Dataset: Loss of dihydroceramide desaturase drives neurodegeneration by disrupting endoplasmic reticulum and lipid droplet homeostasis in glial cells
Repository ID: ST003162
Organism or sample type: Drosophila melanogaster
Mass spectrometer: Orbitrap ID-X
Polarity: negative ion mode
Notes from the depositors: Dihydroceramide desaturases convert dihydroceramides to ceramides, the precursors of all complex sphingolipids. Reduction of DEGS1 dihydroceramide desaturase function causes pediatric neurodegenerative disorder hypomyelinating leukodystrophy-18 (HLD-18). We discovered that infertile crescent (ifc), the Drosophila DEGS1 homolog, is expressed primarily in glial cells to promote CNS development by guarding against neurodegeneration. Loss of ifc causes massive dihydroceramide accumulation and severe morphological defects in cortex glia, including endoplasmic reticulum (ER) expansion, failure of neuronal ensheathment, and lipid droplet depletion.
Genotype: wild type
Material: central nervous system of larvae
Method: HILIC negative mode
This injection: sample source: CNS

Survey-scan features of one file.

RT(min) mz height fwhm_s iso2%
7.66 136.962 2.3e3 21 -
7.66 103.015 2.2e3 17 -
7.66 144.030 1.9e3 75 -
7.70 118.942 2.4e3 10 -
7.70 127.897 2.1e3 38 -
7.73 117.929 4.0e3 19 -
7.73 107.934 3.9e3 42 -
7.73 173.493 3.9e3 11 -
7.73 116.934 3.8e3 17 -
7.73 148.052 3.7e3 27 -
7.73 110.025 3.4e3 11 -
7.73 112.004 2.9e3 13 -
7.73 259.017 2.4e3 10 -
7.73 73.029 2.4e3 42 -
7.76 113.036 1.8e4 42 -
7.76 356.999 4.4e3 10 -
7.76 378.982 2.9e3 10 -
7.76 135.945 2.9e3 19 -
7.76 356.990 2.8e3 10 -
7.76 115.040 2.5e3 8 -
7.76 150.056 2.1e3 19 -
7.76 146.024 1.8e3 8 -
7.76 155.036 1.8e3 29 -
7.76 133.052 1.7e3 19 -
7.79 148.040 9.5e3 325 -
7.79 159.031 5.9e3 19 -
7.79 130.051 4.9e3 46 -
7.79 124.040 4.2e3 38 -
7.79 134.036 2.1e3 15 -
7.79 217.022 2.1e3 36 -
7.79 158.082 2.0e3 31 -
7.79 85.004 2.0e3 10 -
7.79 153.030 1.9e3 11 -
7.79 173.047 1.8e3 15 -
7.82 88.987 1.6e4 6 -
7.82 156.946 1.1e4 86 -
7.82 142.051 6.0e3 71 -
7.82 132.020 5.9e3 8 -
7.82 141.030 5.2e3 25 -
7.82 88.004 4.6e3 23 -
7.82 125.900 4.4e3 15 -
7.82 172.063 4.4e3 59 -
7.82 118.041 4.0e3 38 -
7.82 137.035 3.9e3 29 -
7.82 118.942 3.8e3 8 -
7.82 162.031 3.7e3 23 -
7.82 402.995 3.7e3 8 -
7.82 154.947 3.6e3 17 -
7.82 120.057 3.4e3 32 -
7.82 93.035 3.2e3 33 -
7.82 87.045 3.0e3 21 -
7.82 156.041 3.0e3 23 -
7.82 136.040 2.9e3 29 -
7.82 262.954 2.5e3 15 -
7.82 154.942 2.3e3 32 -
7.82 104.035 2.1e3 52 -
7.82 239.140 1.9e3 107 -
7.86 184.985 1.8e4 8 -
7.86 102.020 4.9e3 44 -
7.86 164.072 3.6e3 10 -
7.86 100.040 3.1e3 40 -
7.86 115.051 2.9e3 17 -
7.86 132.057 2.7e3 21 -
7.86 143.108 2.6e3 55 -
7.86 115.040 2.6e3 8 -
7.86 165.030 2.4e3 44 -
7.86 127.015 2.3e3 48 -
7.86 84.020 1.8e3 48 -
7.86 113.024 1.8e3 23 -
7.89 96.959 1.7e4 8 -
7.89 173.494 4.7e3 38 -
7.89 108.020 3.2e3 15 -
7.92 88.988 1.9e4 36 -
7.92 99.019 9.5e3 55 -
7.92 125.900 5.4e3 25 -
7.92 138.031 5.3e3 13 -
7.92 139.051 2.7e3 15 -
7.92 101.061 2.1e3 29 -
7.92 262.963 2.0e3 13 -
7.95 98.956 1.4e4 8 -
7.95 135.045 8.0e3 13 -
7.95 116.025 4.9e3 25 -
7.95 157.123 4.2e3 15 -
7.95 117.019 4.1e3 19 -
7.95 186.965 4.0e3 11 -
7.95 94.030 3.0e3 33 -
7.95 216.919 3.0e3 19 -
7.95 116.934 3.0e3 8 -
7.95 184.983 2.4e3 25 -
7.95 171.102 2.2e3 10 -
7.95 87.003 2.2e3 21 -
7.95 132.030 2.0e3 25 -
7.95 210.972 2.0e3 25 -
7.95 161.045 1.8e3 111 -
7.95 134.061 1.8e3 98 -
7.98 118.942 1.3e4 15 -
7.98 216.909 9.9e3 10 -
7.98 194.937 9.1e3 13 -
7.98 97.959 3.9e3 10 -
7.98 158.934 2.3e3 19 -
